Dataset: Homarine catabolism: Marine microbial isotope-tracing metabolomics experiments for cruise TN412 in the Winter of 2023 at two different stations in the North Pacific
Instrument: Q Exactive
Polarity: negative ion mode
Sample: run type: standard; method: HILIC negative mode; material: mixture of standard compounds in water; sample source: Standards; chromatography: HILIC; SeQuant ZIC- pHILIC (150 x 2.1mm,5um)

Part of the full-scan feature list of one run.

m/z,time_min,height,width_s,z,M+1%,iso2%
93.008,7.33,1.7e5,18,-,-,-
160.051,7.33,1.1e5,5,-,-,-
268.963,7.33,8.9e4,6,-,-,-
141.001,7.35,1.1e5,149,-,-,-
101.042,7.36,3.8e5,29,-,-,-
103.030,7.36,1.8e5,31,-,-,-
108.056,7.36,1.5e5,8,-,-,-
61.027,7.36,1.0e5,66,-,-,-
183.067,7.36,8.2e4,6,-,-,-
162.078,7.38,1.4e5,5,-,-,-
137.035,7.38,1.2e5,5,-,-,-
161.046,7.38,1.1e5,12,-,-,-
170.996,7.39,9.4e4,47,-,-,-
61.001,7.42,4.1e5,31,-,-,-
214.081,7.44,2.3e5,36,-,-,-
61.115,7.44,2.0e5,44,-,-,-
100.761,7.44,1.8e5,14,-,-,-
115.039,7.44,6.8e4,9,-,-,-
101.076,7.45,3.2e5,10,-,-,-
61.017,7.47,3.3e5,7,-,-,-
101.078,7.47,2.6e5,11,-,-,-
187.062,7.47,1.3e5,28,-,-,-
100.928,7.47,9.0e4,19,-,-,-
284.081,7.48,1.5e5,12,-,-,-
244.050,7.50,4.3e5,14,-,-,-
117.018,7.51,4.6e5,37,-,-,-
152.001,7.51,1.5e5,13,-,-,-
161.083,7.51,1.2e5,26,-,-,-
79.956,7.51,8.2e4,12,-,-,-
66.009,7.53,4.8e5,6,-,-,-
80.964,7.53,4.3e5,407,-,-,-
110.035,7.53,4.0e5,6,-,-,-
150.066,7.53,3.8e5,6,-,-,-
124.051,7.53,3.7e5,5,-,-,-
111.055,7.53,3.2e5,6,-,-,-
101.043,7.53,2.9e5,8,-,-,-
107.024,7.53,2.8e5,6,-,-,-
134.071,7.53,2.4e5,4,-,-,-
71.013,7.53,2.2e5,40,-,-,-
98.024,7.53,1.9e5,7,-,-,-
108.019,7.53,1.9e5,6,-,-,-
146.071,7.53,1.8e5,8,-,-,-
125.035,7.53,1.7e5,9,-,-,-
161.046,7.53,1.3e5,8,-,-,-
114.019,7.53,1.3e5,6,-,-,-
99.008,7.53,1.2e5,30,-,-,-
202.073,7.53,1.1e5,8,-,-,-
190.073,7.53,1.1e5,20,-,-,-
84.008,7.53,9.6e4,21,-,-,-
191.093,7.53,9.3e4,5,-,-,-
123.066,7.53,8.6e4,5,-,-,-
117.055,7.53,8.6e4,11,-,-,-
94.029,7.53,8.6e4,18,-,-,-
164.046,7.53,7.9e4,8,-,-,-
118.941,7.55,4.3e5,10,-,-,-
116.024,7.55,1.4e5,33,-,-,-
168.033,7.55,1.3e5,7,-,-,-
84.019,7.55,1.2e5,6,-,-,-
162.078,7.55,1.1e5,20,-,-,-
128.034,7.55,7.6e4,11,-,-,-
96.959,7.56,3.9e5,13,-,-,-
216.089,7.56,1.2e5,16,-,-,-
76.987,7.56,1.1e5,9,-,-,-
224.906,7.56,1.1e5,14,-,-,-
119.024,7.56,1.0e5,15,-,-,-
165.022,7.56,8.3e4,7,-,-,-
158.934,7.58,1.6e5,9,-,-,-
330.871,7.59,8.4e4,6,-,-,-
264.899,7.59,7.3e4,7,-,-,-
61.998,7.61,1.3e5,37,-,-,-
61.004,7.61,6.5e4,4,-,-,-
215.010,7.61,6.2e4,48,-,-,-
239.140,7.62,6.4e4,22,-,-,-
135.970,7.65,7.0e4,9,-,-,-
377.983,7.65,6.0e4,6,-,-,-
124.039,7.65,5.5e4,6,-,-,-
130.040,7.71,4.6e5,9,-,-,-
134.035,7.71,4.2e5,12,-,-,-
131.035,7.71,4.0e5,9,-,-,-
162.067,7.71,2.2e5,12,-,-,-
146.965,7.71,9.0e4,19,-,-,-
184.062,7.71,8.9e4,10,-,-,-
200.094,7.71,8.6e4,12,-,-,-
440.861,7.71,7.8e4,13,-,-,-
203.093,7.71,7.7e4,17,-,-,-
142.040,7.71,7.5e4,14,-,-,-
191.057,7.71,6.2e4,5,-,-,-
148.112,7.71,5.3e4,8,-,-,-
61.017,7.73,2.8e5,7,-,-,-
100.970,7.73,2.5e5,5,-,-,-
61.036,7.73,8.3e4,42,-,-,-
61.016,7.74,4.3e5,5,-,-,-
172.062,7.74,1.8e5,24,-,-,-
189.078,7.74,1.7e5,13,-,-,-
198.078,7.74,1.5e5,20,-,-,-
160.051,7.74,1.3e5,18,-,-,-
89.013,7.74,1.3e5,15,-,-,-
156.056,7.74,1.1e5,7,-,-,-
225.089,7.74,1.0e5,9,-,-,-
183.067,7.74,1.0e5,9,-,-,-
